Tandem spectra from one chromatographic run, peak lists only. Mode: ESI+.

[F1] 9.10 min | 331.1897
#mass/charge	RelativeIntensity
93.070	131
95.085	133
107.085	146
119.085	162
135.080	126
157.101	158
159.116	126
161.096	117
171.117	179
211.112	123
225.127	117
267.174	141
271.169	266
285.184	281
295.168	130
299.164	138
313.179	493
331.190	999

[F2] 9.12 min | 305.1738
#mass/charge	RelativeIntensity
107.085	263
109.065	256
121.101	155
125.096	336
133.101	155
153.091	509
157.101	164
159.117	180
163.075	629
185.132	166
195.101	666
203.106	175
227.143	163
245.153	260
247.133	166
259.169	226
287.164	661
305.174	999

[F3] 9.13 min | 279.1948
#mass/charge	RelativeIntensity
119.085	82
131.085	74
145.101	270
149.023	69
159.117	267
173.132	74
187.111	70
191.106	163
201.127	78
201.163	228
205.122	128
205.159	165
219.138	91
219.174	73
237.128	91
247.169	999
261.148	92
279.195	164

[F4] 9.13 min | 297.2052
#mass/charge	RelativeIntensity
95.085	53
99.080	47
107.085	54
119.086	54
131.085	73
145.101	197
159.117	190
163.112	122
187.112	49
191.106	148
201.164	203
205.122	137
205.158	186
219.174	162
237.127	278
247.169	999
265.179	73
279.195	165

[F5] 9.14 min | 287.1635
#mass/charge	RelativeIntensity
83.049	350
93.070	94
105.070	79
119.086	121
121.101	87
137.096	142
145.101	95
149.060	641
157.101	99
185.096	83
185.133	81
189.091	80
203.106	160
227.143	123
241.159	89
245.154	187
269.153	208
287.164	999

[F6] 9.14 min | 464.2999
#mass/charge	RelativeIntensity
81.070	136
97.101	319
98.096	639
107.085	162
121.101	126
125.096	409
135.080	120
153.091	119
189.112	232
203.127	112
227.127	438
245.137	217
259.153	310
428.278	165
429.250	320
446.291	246
447.235	117
464.301	999

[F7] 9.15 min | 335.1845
#mass/charge	RelativeIntensity
85.065	177
109.065	120
149.096	175
159.117	114
187.112	123
201.127	146
213.127	405
233.153	156
243.137	111
245.153	999
257.152	109
271.169	126
275.164	114
285.184	127
303.158	167
303.195	528
317.174	152
335.184	326

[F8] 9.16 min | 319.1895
#mass/charge	RelativeIntensity
95.085	282
105.070	220
107.085	264
109.101	236
119.085	240
121.101	234
143.085	203
157.101	277
159.116	217
171.117	215
173.133	196
199.112	247
273.184	266
283.169	206
287.163	213
301.143	201
301.179	479
319.189	999

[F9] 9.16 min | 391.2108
#mass/charge	RelativeIntensity
93.070	126
95.086	139
97.065	127
99.091	170
107.086	183
109.065	162
109.101	143
121.101	132
123.080	136
133.101	190
135.080	137
145.101	157
149.023	999
161.096	164
173.096	143
359.185	137
373.202	215
391.213	603

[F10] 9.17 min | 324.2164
#mass/charge	RelativeIntensity
95.085	54
97.065	105
109.065	56
113.096	213
137.096	15
151.075	73
151.111	24
155.106	999
163.111	24
173.096	22
189.127	21
205.122	55
207.138	14
231.138	91
233.153	17
249.148	79
289.178	13
307.189	29

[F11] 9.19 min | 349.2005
#mass/charge	RelativeIntensity
81.070	284
105.070	276
107.086	450
109.065	300
109.101	301
119.086	306
121.101	290
123.080	287
133.101	289
145.101	277
157.101	375
185.096	336
201.127	290
257.153	291
271.168	330
317.174	435
331.190	609
349.200	999

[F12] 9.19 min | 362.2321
#mass/charge	RelativeIntensity
88.039	51
91.054	110
93.070	27
105.070	56
119.085	30
129.070	100
132.081	32
133.065	46
135.117	32
146.096	33
157.065	34
174.091	434
175.075	54
192.102	999
210.112	612
298.179	42
344.222	141
362.234	290

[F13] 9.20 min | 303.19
#mass/charge	RelativeIntensity
95.049	528
95.085	433
107.086	517
109.065	768
119.085	439
145.101	474
151.075	505
157.101	503
171.116	478
173.096	424
201.127	557
213.127	763
225.127	462
243.137	874
245.153	975
257.152	547
285.148	799
285.184	999

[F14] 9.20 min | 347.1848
#mass/charge	RelativeIntensity
81.070	213
95.086	301
105.070	217
107.085	280
121.101	216
123.080	204
157.101	225
159.117	245
171.117	221
227.143	200
255.139	204
269.153	207
287.164	218
301.180	205
315.158	313
329.174	365
329.211	209
347.184	999

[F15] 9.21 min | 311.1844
#mass/charge	RelativeIntensity
85.065	22
93.070	24
95.085	22
109.101	42
111.044	48
145.101	24
153.054	97
155.106	22
159.116	21
163.111	29
181.049	55
181.122	30
191.107	61
209.117	999
219.102	21
237.112	769
255.122	166
293.174	75

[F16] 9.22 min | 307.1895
#mass/charge	RelativeIntensity
81.070	277
107.085	273
109.065	273
109.101	329
121.101	302
133.101	306
145.101	295
149.096	300
155.106	381
159.117	282
161.096	275
173.096	304
173.133	305
187.112	418
201.127	316
261.186	281
289.179	804
307.187	999

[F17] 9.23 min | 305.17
#mass/charge	RelativeIntensity
107.085	222
109.064	193
109.101	195
119.085	231
133.101	235
143.086	194
157.101	232
159.117	202
171.117	248
185.132	243
203.107	200
227.143	237
231.137	200
245.153	381
259.169	279
273.148	248
287.163	486
305.174	999

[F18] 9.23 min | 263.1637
#mass/charge	RelativeIntensity
105.070	289
107.085	234
109.065	238
117.070	304
119.085	495
143.085	279
145.101	999
147.117	264
157.101	354
159.117	282
161.096	295
173.096	399
191.106	262
201.163	237
203.143	218
217.159	206
245.153	229
263.164	389

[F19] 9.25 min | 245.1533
#mass/charge	RelativeIntensity
107.085	186
117.070	204
131.085	218
143.085	305
145.101	552
157.101	410
159.117	319
161.096	232
171.117	249
173.096	334
185.096	309
185.132	311
199.148	363
201.164	283
203.106	394
227.106	171
227.143	338
245.153	999

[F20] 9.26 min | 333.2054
#mass/charge	RelativeIntensity
95.085	170
105.070	179
107.085	210
109.101	178
119.085	202
121.101	212
145.101	200
159.116	222
171.117	246
213.127	244
241.122	220
273.152	204
273.183	296
287.196	178
301.142	256
315.158	348
315.195	375
333.207	999

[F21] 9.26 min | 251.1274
#mass/charge	RelativeIntensity
93.070	397
95.049	491
98.984	394
109.065	691
109.101	812
131.085	370
145.101	618
159.080	402
173.096	679
173.132	478
177.127	384
191.106	999
191.143	422
209.117	383
219.102	405
219.138	452
233.153	406
251.125	433

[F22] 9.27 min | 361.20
#mass/charge	RelativeIntensity
81.070	176
95.085	203
105.070	192
107.086	229
109.065	150
109.101	152
119.085	172
121.101	188
131.085	184
133.101	174
135.080	153
145.101	159
171.117	146
283.169	190
315.196	152
329.174	230
343.190	223
361.199	999

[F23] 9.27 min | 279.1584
#mass/charge	RelativeIntensity
81.070	496
95.085	482
105.070	534
109.101	456
119.085	484
121.065	621
131.085	511
133.101	716
145.101	699
149.023	493
159.117	444
187.111	445
187.148	863
219.138	544
233.154	457
261.148	510
261.184	480
279.159	999

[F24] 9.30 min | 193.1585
#mass/charge	RelativeIntensity
79.054	98
81.070	279
91.054	132
93.070	249
95.085	439
97.065	78
105.070	230
107.085	206
109.101	219
119.085	351
121.101	109
123.080	74
133.101	429
135.117	136
147.117	256
149.132	171
175.148	919
193.158	999

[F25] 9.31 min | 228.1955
#mass/charge	RelativeIntensity
81.070	421
83.086	399
93.070	126
95.085	999
97.065	92
97.101	285
109.101	663
111.080	111
119.085	197
123.117	84
133.101	235
137.096	93
147.117	136
151.148	126
175.148	774
193.158	333
211.169	94
228.196	129

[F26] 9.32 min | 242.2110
#mass/charge	RelativeIntensity
81.070	122
83.086	79
93.070	69
95.085	202
97.065	19
97.101	36
105.070	43
107.085	38
109.101	136
111.080	40
119.085	58
121.101	21
133.101	86
147.117	37
175.148	119
210.185	252
225.185	95
242.211	999

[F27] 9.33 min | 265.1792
#mass/charge	RelativeIntensity
133.101	112
145.101	213
149.096	110
159.117	212
163.112	131
173.096	108
178.099	130
179.106	130
187.112	153
189.127	177
191.107	131
201.163	197
205.122	106
211.148	175
219.174	523
229.158	466
247.169	999
265.180	126

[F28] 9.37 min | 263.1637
#mass/charge	RelativeIntensity
105.070	315
107.085	276
119.085	374
133.101	284
143.085	323
145.101	500
147.081	262
157.101	372
159.117	316
161.096	374
189.091	344
203.106	498
203.143	342
231.101	343
231.137	360
245.117	284
245.153	398
263.164	999

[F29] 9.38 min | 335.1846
#mass/charge	RelativeIntensity
81.070	376
93.070	419
95.085	495
107.085	552
109.101	402
119.086	382
121.101	474
133.101	444
135.080	372
145.101	401
159.117	453
215.142	389
243.137	418
275.164	401
277.142	639
303.158	684
317.210	627
335.184	999

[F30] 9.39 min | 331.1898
#mass/charge	RelativeIntensity
81.070	113
93.070	111
95.049	111
107.086	147
119.086	140
133.101	130
173.096	109
201.127	114
211.111	128
253.156	124
257.154	132
267.174	114
271.169	169
285.184	206
295.170	123
299.164	111
313.179	383
331.189	999

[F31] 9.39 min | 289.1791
#mass/charge	RelativeIntensity
107.085	180
109.065	202
119.085	195
145.101	222
151.075	201
159.117	179
161.096	179
171.117	402
173.096	190
187.112	185
189.127	170
215.106	187
229.122	217
229.158	303
231.138	220
243.174	183
271.169	636
289.179	999

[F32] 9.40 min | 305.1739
#mass/charge	RelativeIntensity
95.085	196
107.085	204
109.065	171
119.085	189
121.101	220
133.101	195
147.080	165
157.101	216
159.117	225
171.117	176
185.132	172
203.106	168
227.143	186
245.153	280
259.169	209
287.164	418
287.200	165
305.173	999

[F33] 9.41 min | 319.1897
#mass/charge	RelativeIntensity
81.070	181
95.085	201
107.085	254
109.101	228
119.085	193
121.101	190
133.101	207
145.101	189
159.117	223
161.096	191
171.116	183
203.106	299
259.169	251
273.184	270
283.169	214
301.179	469
301.215	229
319.189	999

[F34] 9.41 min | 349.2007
#mass/charge	RelativeIntensity
81.070	361
93.070	402
95.085	568
105.070	378
107.085	657
119.085	479
121.101	430
123.080	347
133.101	403
135.080	376
145.101	368
159.117	413
177.091	343
271.169	411
313.179	374
317.174	529
331.190	608
349.200	999

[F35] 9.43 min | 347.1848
#mass/charge	RelativeIntensity
81.070	255
93.070	284
95.085	273
107.085	367
109.065	281
109.101	266
119.085	317
149.096	242
159.116	291
171.116	269
191.106	329
213.127	250
269.153	325
287.164	347
315.158	342
329.174	424
329.211	294
347.183	999

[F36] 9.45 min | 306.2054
#mass/charge	RelativeIntensity
84.081	183
95.049	151
105.070	185
107.085	141
119.086	155
126.091	209
131.085	158
133.101	177
145.101	133
147.080	143
156.102	148
161.096	222
187.111	201
229.159	999
243.174	133
271.168	218
288.198	165
289.180	272

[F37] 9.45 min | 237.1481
#mass/charge	RelativeIntensity
105.070	149
107.085	163
119.085	223
121.101	260
123.117	233
131.085	261
133.101	251
135.117	169
159.117	930
161.132	822
163.111	184
173.132	261
177.127	408
187.112	158
191.143	383
205.122	999
219.138	988
237.148	517

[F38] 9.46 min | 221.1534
#mass/charge	RelativeIntensity
95.086	22
105.070	51
109.101	97
119.085	74
131.085	22
133.064	34
133.101	62
145.101	22
147.080	51
147.117	143
161.096	58
161.132	166
165.091	26
171.117	91
175.112	29
189.127	267
203.143	36
221.153	999

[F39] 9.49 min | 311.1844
#mass/charge	RelativeIntensity
81.070	243
85.065	234
95.085	236
109.065	498
109.101	203
131.086	226
133.101	204
135.080	248
149.096	246
159.116	218
181.086	255
193.122	999
209.117	283
219.138	452
233.153	308
251.164	238
261.148	527
279.158	512

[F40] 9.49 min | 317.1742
#mass/charge	RelativeIntensity
81.070	162
95.085	204
105.070	154
107.085	212
119.085	181
133.101	160
137.096	145
145.101	159
157.101	145
171.116	182
183.117	158
243.138	172
257.154	195
271.169	230
285.150	189
299.163	343
299.199	175
317.173	999

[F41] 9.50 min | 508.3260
#mass/charge	RelativeIntensity
86.096	46
91.054	10
93.070	13
95.085	11
104.107	999
119.086	13
121.101	10
132.102	236
133.101	10
145.101	11
178.107	49
508.327	757

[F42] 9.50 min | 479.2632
#mass/charge	RelativeIntensity
81.070	447
95.049	410
97.065	361
105.070	354
109.065	404
121.065	558
121.101	335
123.080	439
125.060	671
135.080	779
139.076	352
149.096	431
151.076	350
177.091	409
191.107	999
195.101	594
443.241	536
461.253	570

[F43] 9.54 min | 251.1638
#mass/charge	RelativeIntensity
105.070	19
107.085	17
119.085	35
121.101	13
131.085	94
133.101	22
145.101	112
147.117	21
149.096	13
158.109	15
159.116	13
163.111	14
173.132	523
177.091	19
191.143	117
201.127	20
219.138	999
251.163	72

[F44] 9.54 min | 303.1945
#mass/charge	RelativeIntensity
95.049	95
95.085	107
107.085	119
111.044	109
119.085	89
123.080	210
133.101	137
151.075	271
157.101	86
161.096	120
179.106	137
189.127	115
207.138	153
213.127	121
243.138	87
261.148	134
285.184	186
303.195	999

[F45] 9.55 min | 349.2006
#mass/charge	RelativeIntensity
95.086	288
105.070	225
107.085	309
109.101	340
119.085	278
133.101	271
135.080	261
145.101	243
149.095	302
151.111	384
159.116	283
161.096	246
271.169	285
289.179	262
303.195	451
317.174	378
331.190	631
349.200	999

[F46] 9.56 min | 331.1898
#mass/charge	RelativeIntensity
95.085	166
105.070	173
107.085	137
109.101	138
119.086	174
133.101	143
145.101	152
157.101	175
169.101	140
171.117	150
197.133	146
257.154	174
267.174	143
271.169	321
285.184	258
299.164	135
313.179	308
331.189	999

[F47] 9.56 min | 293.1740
#mass/charge	RelativeIntensity
85.065	136
109.101	133
119.085	137
121.101	155
133.101	169
145.101	135
159.117	157
173.132	186
177.091	152
201.127	135
215.143	199
219.137	152
233.154	647
243.137	146
261.148	999
275.164	185
275.196	192
293.174	532

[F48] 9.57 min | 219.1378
#mass/charge	RelativeIntensity
105.070	93
107.085	85
117.069	78
119.085	114
131.085	183
133.101	81
135.080	83
145.101	222
149.096	73
159.080	160
159.117	256
173.132	347
177.091	118
187.111	112
191.143	68
201.127	113
204.114	81
219.138	999

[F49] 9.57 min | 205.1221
#mass/charge	RelativeIntensity
93.070	57
105.070	109
107.085	88
119.086	115
121.065	100
121.101	105
131.085	238
133.101	68
135.116	72
145.101	244
147.080	210
159.117	381
161.096	86
163.075	55
163.112	169
177.127	88
187.111	330
205.122	999

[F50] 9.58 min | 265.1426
#mass/charge	RelativeIntensity
109.065	39
119.085	37
121.101	47
131.085	49
135.080	36
145.101	77
149.096	49
159.080	47
159.117	38
163.112	64
173.096	65
187.111	37
191.106	999
205.122	105
233.117	116
247.132	46
247.168	55
265.141	99

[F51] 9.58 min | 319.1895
#mass/charge	RelativeIntensity
107.085	270
109.065	255
109.101	318
119.085	259
145.101	260
157.101	226
159.117	253
171.116	229
199.148	233
213.127	225
241.160	265
255.174	231
259.132	229
259.169	216
273.184	293
287.164	332
301.179	534
319.190	999

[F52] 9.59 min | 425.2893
#mass/charge	RelativeIntensity
81.070	134
83.049	99
93.070	126
95.049	328
95.086	88
105.070	60
107.085	96
109.065	101
109.101	999
119.085	64
121.101	105
123.117	82
135.117	89
137.060	72
151.112	79
155.070	283
159.117	108
193.159	123

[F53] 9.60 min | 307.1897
#mass/charge	RelativeIntensity
95.085	260
109.065	290
119.086	421
121.101	467
131.085	260
145.101	266
167.070	695
173.096	294
187.111	357
189.127	324
229.122	264
247.170	390
261.185	314
271.133	273
271.168	373
275.164	260
289.180	999
307.189	637

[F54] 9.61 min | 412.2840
#mass/charge	RelativeIntensity
81.070	308
93.070	502
95.085	266
96.081	540
105.070	299
109.101	290
112.076	999
119.085	399
121.101	265
124.076	255
136.075	248
145.101	243
147.117	228
159.117	320
188.106	233
204.101	290
269.188	245
394.274	507

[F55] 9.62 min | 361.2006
#mass/charge	RelativeIntensity
84.081	391
93.070	257
95.085	220
97.065	263
107.085	262
109.065	243
119.085	293
121.101	249
133.101	289
145.101	295
149.096	208
157.101	214
159.117	219
283.168	213
301.179	290
329.174	337
343.189	367
361.199	999

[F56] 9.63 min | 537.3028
#mass/charge	RelativeIntensity
139.016	11
167.104	14
195.099	13
259.166	24
303.157	16
303.192	86
309.130	36
321.168	11
321.203	64
385.273	24
393.188	66
411.199	17
429.261	137
433.220	12
447.271	26
501.281	16
519.292	541
537.303	999

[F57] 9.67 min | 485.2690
#mass/charge	RelativeIntensity
81.070	38
85.101	46
95.085	74
97.101	21
98.984	21
107.085	15
109.101	35
121.067	18
139.015	352
177.031	33
195.042	16
201.035	19
211.204	24
213.052	64
285.242	999
405.240	149
447.349	22
485.266	68

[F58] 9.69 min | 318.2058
#mass/charge	RelativeIntensity
109.101	39
119.085	39
131.086	65
133.101	38
135.081	40
145.101	100
157.101	85
159.081	68
171.116	154
181.101	40
185.096	112
186.103	87
199.112	122
241.159	86
255.175	75
283.169	999
301.178	351
318.210	125

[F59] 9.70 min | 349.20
#mass/charge	RelativeIntensity
81.070	351
93.070	419
95.085	390
105.070	364
107.085	473
119.085	492
121.101	338
131.085	470
133.101	528
145.101	399
159.117	477
173.132	501
215.179	999
229.195	423
233.117	412
239.179	505
257.189	765
349.198	364

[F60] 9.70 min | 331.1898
#mass/charge	RelativeIntensity
81.070	166
93.070	169
95.085	181
105.070	218
107.085	163
119.085	172
121.101	154
133.101	167
145.101	172
159.116	170
197.132	170
253.159	154
271.169	240
285.184	191
299.164	282
313.179	267
313.218	206
331.190	999

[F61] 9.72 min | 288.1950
#mass/charge	RelativeIntensity
94.065	30
106.065	22
107.085	14
125.096	305
144.081	29
146.096	111
162.127	75
164.107	72
167.143	22
171.104	14
172.112	163
200.143	999
218.154	549
232.170	57
288.196	115

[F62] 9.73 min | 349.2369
#mass/charge	RelativeIntensity
81.070	340
93.070	400
95.085	348
105.070	371
107.085	421
119.085	481
131.085	439
133.101	488
145.101	422
159.117	547
161.132	333
173.132	509
215.179	984
229.195	398
233.117	484
239.179	515
257.189	999
349.237	552

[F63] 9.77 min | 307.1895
#mass/charge	RelativeIntensity
85.065	101
95.085	216
97.065	255
107.085	112
109.065	185
109.101	112
113.096	556
119.085	131
121.101	105
135.080	98
137.096	104
145.101	121
155.106	999
159.117	127
261.185	278
275.164	156
289.179	168
307.189	258

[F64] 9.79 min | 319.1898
#mass/charge	RelativeIntensity
81.070	237
95.085	281
107.085	320
109.065	246
109.101	255
119.085	234
121.101	336
133.101	243
145.101	280
157.101	281
159.117	344
227.142	246
259.170	259
273.184	280
287.163	334
301.179	444
301.215	275
319.189	999

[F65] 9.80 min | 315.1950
#mass/charge	RelativeIntensity
81.070	165
95.049	146
95.085	207
105.070	139
107.085	157
119.086	196
121.101	194
133.101	138
145.101	138
157.101	149
171.117	171
197.133	144
213.127	155
255.137	138
269.190	148
283.133	173
297.184	379
315.195	999

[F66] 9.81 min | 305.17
#mass/charge	RelativeIntensity
81.070	305
107.085	442
109.065	388
121.101	266
133.101	299
145.101	284
149.132	264
157.101	260
159.117	280
171.116	313
175.148	310
185.132	261
227.142	259
245.153	352
273.148	350
287.164	381
287.199	317
305.174	999

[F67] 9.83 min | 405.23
#mass/charge	RelativeIntensity
79.054	252
81.070	331
91.054	348
93.070	302
95.049	269
95.085	396
105.070	276
107.085	362
109.101	320
121.101	301
123.080	278
133.101	259
145.101	295
147.080	243
149.096	260
157.101	235
173.132	233
405.227	999

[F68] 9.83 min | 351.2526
#mass/charge	RelativeIntensity
81.070	469
93.070	360
95.085	475
105.070	539
109.101	376
119.085	519
121.101	480
133.101	479
145.101	376
147.117	587
159.117	470
161.132	811
171.117	382
175.148	655
241.195	653
259.205	999
333.242	395
351.252	855

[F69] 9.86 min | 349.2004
#mass/charge	RelativeIntensity
81.070	411
91.054	410
93.070	416
95.085	519
105.070	360
107.086	513
109.065	405
109.101	476
119.085	370
133.101	379
145.101	480
155.106	398
159.117	417
161.096	417
271.169	412
317.174	443
331.189	388
349.200	999

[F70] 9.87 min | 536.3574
#mass/charge	RelativeIntensity
86.096	40
95.085	10
104.107	999
132.102	238
178.107	68
536.357	744

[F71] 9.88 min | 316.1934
#mass/charge	RelativeIntensity
85.065	36
93.070	38
102.091	62
113.042	48
127.057	93
135.117	96
138.127	35
149.059	30
150.063	31
157.104	57
169.104	999
181.122	35
186.131	267
187.114	32
215.110	990
232.136	544
270.188	131
316.193	51

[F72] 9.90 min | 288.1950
#mass/charge	RelativeIntensity
93.070	21
95.085	24
104.049	40
107.085	27
109.101	39
122.060	42
125.096	74
149.132	34
167.143	999
172.111	22
185.153	91
200.143	91
204.101	35
214.158	39
218.154	41
242.190	236
260.200	235
288.197	40

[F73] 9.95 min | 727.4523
#mass/charge	RelativeIntensity
95.049	19
98.096	39
138.128	12
208.170	19
230.191	33
248.201	58
357.253	22
369.252	34
387.263	65
405.274	39
512.335	55
513.339	144
641.393	43
659.403	106
677.415	339
695.426	922
709.442	20
727.452	999

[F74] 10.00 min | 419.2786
#mass/charge	RelativeIntensity
81.070	27
95.049	27
95.085	47
97.101	33
105.069	32
107.085	45
119.086	28
121.101	29
123.080	28
125.096	47
133.101	25
135.080	52
137.096	37
181.122	311
191.107	25
209.117	436
321.169	69
419.280	999
